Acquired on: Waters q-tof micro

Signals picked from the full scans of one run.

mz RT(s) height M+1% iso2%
239.147 563 1.4e3 - -
301.140 564 1.5e3 - -
914.871 564 2.5e3 - -
1020.981 565 2.5e3 - -
1018.976 565 9.4e3 - -
1039.906 565 3.0e3 84 -
886.839 565 7.7e3 63 28
933.785 565 5.5e3 62 37
1023.931 565 3.7e3 - -
918.813 565 3.6e3 24 -
907.768 565 2.7e3 68 22
891.795 565 2.5e3 51 -
1019.979 565 6.7e3 - -
917.812 565 3.5e3 - -
664.457 565 2.5e3 - -
943.824 565 2.0e3 - -
938.871 566 7.4e3 60 32
959.799 566 2.4e3 81 -
181.036 566 1.4e3 - -
992.960 566 6.2e3 64 23
997.912 566 2.8e3 67 28
1013.892 566 2.2e3 72 41
1085.021 566 1.9e3 95 -
326.378 567 1.5e3 - -
1059.006 567 2.7e3 81 -
1059.999 568 1.6e3 - -
1079.940 568 1.4e3 - -
301.139 568 1.5e3 - -
1152.082 570 1.4e3 - -
1125.052 570 3.4e3 - -
1127.065 570 1.9e3 - -
1130.003 571 1.9e3 63 -
1145.981 571 1.7e3 93 -
1119.966 571 4.6e3 71 38
1126.056 571 3.1e3 53 -
1140.055 571 1.7e3 - -
1103.993 571 5.0e3 76 -
301.140 571 1.4e3 - -
1079.987 571 2.1e3 - -
1093.950 572 6.4e3 67 33
1077.977 572 7.0e3 83 26
1114.049 572 2.1e3 69 42
195.123 572 1.7e3 - -
1102.046 572 1.4e3 - -
1076.029 573 1.4e3 - -
1047.005 573 7.3e3 78 32
1051.959 573 3.7e3 71 31
1067.933 573 2.8e3 69 47
1077.953 574 1.4e3 - -
935.791 575 1.5e3 62 -
430.918 575 1.5e3 - -
940.887 575 3.9e3 70 19
888.855 575 3.8e3 77 -
1020.992 576 2.1e3 - -
862.835 576 1.9e3 63 31
914.868 576 3.9e3 81 -
369.352 576 1.1e4 36 -
966.906 576 1.5e3 - -
967.894 576 1.4e3 37 -
195.124 576 1.4e3 - -
1087.038 576 2.3e3 79 -
1153.088 579 1.4e3 50 -
1132.030 579 2.4e3 - -
1127.072 579 5.6e3 80 39
1147.991 579 3.0e3 73 39
1106.014 580 5.4e3 85 32
1121.990 580 5.1e3 68 -
1123.989 581 1.5e3 34 -
1095.968 581 2.5e3 - -
1075.041 582 7.0e3 71 -
664.461 582 2.6e3 - -
1079.997 582 3.2e3 64 -
1096.973 582 2.3e3 - -
301.142 583 1.9e3 - -
181.038 584 1.4e3 - -
430.919 585 1.6e3 - -
890.879 586 2.9e3 56 -
195.123 586 1.4e3 - -
869.814 586 1.4e3 65 -
885.790 586 2.0e3 75 -
1033.019 586 1.5e3 - -
865.859 587 3.4e3 25 -
864.855 587 3.4e3 - -
1033.036 587 1.8e3 80 -
1155.105 587 1.5e3 - -
1155.086 588 1.5e3 61 -
181.035 588 1.4e3 - -
1156.106 588 1.4e3 50 -
1129.084 588 3.1e3 - -
1134.046 588 1.9e3 73 -
1150.019 589 1.8e3 74 32
1130.091 589 2.9e3 50 -
1103.074 589 2.5e3 84 -
326.379 591 1.6e3 - -
362.927 592 1.6e3 - -
1061.064 595 1.7e3 - -
1066.009 595 1.3e3 - -
369.352 596 4.9e3 32 -
892.883 596 2.0e3 73 31
913.808 596 1.5e3 88 29
239.149 598 1.4e3 - -
